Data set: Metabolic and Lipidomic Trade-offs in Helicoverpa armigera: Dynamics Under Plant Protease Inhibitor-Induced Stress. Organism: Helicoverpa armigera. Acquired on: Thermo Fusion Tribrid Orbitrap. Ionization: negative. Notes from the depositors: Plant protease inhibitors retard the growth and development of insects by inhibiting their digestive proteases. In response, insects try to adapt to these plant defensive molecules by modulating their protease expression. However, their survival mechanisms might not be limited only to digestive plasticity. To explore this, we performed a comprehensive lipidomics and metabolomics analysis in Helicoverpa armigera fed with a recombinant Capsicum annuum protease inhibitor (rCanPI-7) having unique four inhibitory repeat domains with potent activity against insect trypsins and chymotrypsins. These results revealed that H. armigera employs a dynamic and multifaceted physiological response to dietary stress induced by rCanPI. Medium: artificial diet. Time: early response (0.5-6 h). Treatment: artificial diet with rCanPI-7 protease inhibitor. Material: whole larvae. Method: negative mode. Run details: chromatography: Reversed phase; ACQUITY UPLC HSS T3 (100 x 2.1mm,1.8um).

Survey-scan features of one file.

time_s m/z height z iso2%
214 613.2691 3.7e4 - -
214 998.6429 2.8e4 - -
214 819.6215 2.4e4 - -
214 521.3343 2.1e4 - -
214 300.2624 2.1e4 - -
214 539.2649 1.8e4 - -
214 978.5779 1.6e4 - -
214 327.2538 1.5e4 - -
214 554.2304 1.4e4 - -
214 474.2866 1.1e4 - -
215 910.5904 3.3e4 1 -
215 409.3200 2.3e4 - -
215 1066.6302 2.0e4 - -
215 494.2844 1.4e4 - -
215 607.2528 1.4e4 - -
215 1134.6176 1.1e4 - -
215 409.3279 9.9e3 - -
215 675.2397 9.4e3 - -
215 535.2531 9.3e3 - -
217 342.2647 3.6e4 1 -
217 962.5756 2.8e4 1 26
217 467.2652 1.6e4 1 -
217 616.2742 1.3e4 - -
217 1057.6014 1.2e4 - -
217 582.3183 1.1e4 - -
219 669.4004 1.6e4 - -
221 637.4319 2.7e4 - -
221 537.3280 2.6e4 - -
221 459.2961 2.5e4 1 -
221 507.3147 9.1e3 - -
222 504.3092 3.2e4 1 -
222 786.2827 1.6e4 - -
222 619.3108 1.6e4 - -
222 694.2894 1.3e4 - -
222 563.2726 1.3e4 1 -
222 748.3135 1.2e4 - -
222 1125.5881 1.2e4 - -
222 833.2822 1.1e4 - -
222 255.1600 9.8e3 - -
222 693.2962 9.7e3 - -
224 374.2908 3.2e4 1 -
224 676.2392 3.2e4 1 -
224 473.2827 2.8e4 - -
224 744.2266 2.7e4 - -
224 660.3496 1.7e4 - -
224 630.2427 1.4e4 1 -
224 417.2853 1.1e4 - -
226 364.2620 1.8e4 - -
226 681.2570 1.5e4 - -
226 625.3353 1.5e4 - -
226 968.2535 1.3e4 1 -
228 368.2801 9.3e4 1 -
228 838.2956 5.6e4 1 13
228 536.2523 4.1e4 1 30
228 692.2922 2.9e4 - -
228 604.2395 2.8e4 1 35
228 760.2799 2.2e4 1 35
228 581.3148 2.1e4 - -
228 900.2663 2.1e4 1 -
228 907.2862 1.3e4 - -
228 504.4055 1.3e4 - -
228 1042.2573 1.1e4 - -
228 698.2304 1.1e4 - -
230 599.3199 8.7e4 1 -
230 358.2514 7.3e4 1 42
230 717.4216 6.7e4 1 13
230 750.2434 6.1e4 1 11
230 707.3928 5.2e4 1 28
230 671.4163 3.0e4 1 -
230 672.2271 2.2e4 - -
230 812.2139 2.1e4 1 -
230 653.4267 1.6e4 - -
230 808.5650 1.4e4 1 -
230 880.2012 1.2e4 - -
230 896.2540 1.1e4 - -
231 426.1712 1.5e4 - -
231 948.1882 1.1e4 1 -
231 831.3987 1.1e4 1 -
233 525.3344 9.2e4 1 7
233 818.2309 4.5e4 1 15
233 442.1661 2.8e4 1 -
233 257.2119 2.1e4 - -
233 828.2671 1.6e4 - -
233 397.1682 1.5e4 - -
233 734.4120 1.4e4 - -
233 808.2021 1.2e4 - -
233 398.1762 9.7e3 - -
235 906.2829 3.6e4 - -
235 329.0465 2.8e4 - -
235 622.3323 2.4e4 1 -
235 401.0859 2.3e4 - -
235 886.2183 2.2e4 1 -
235 740.2148 1.5e4 1 38
235 954.2052 1.3e4 - -
235 385.2704 1.0e4 - -
235 437.0628 1.0e4 - -
237 350.2695 5.2e4 1 -
237 690.3209 1.6e4 1 -
238 296.2308 3.9e4 - -
238 524.2989 2.9e4 - -
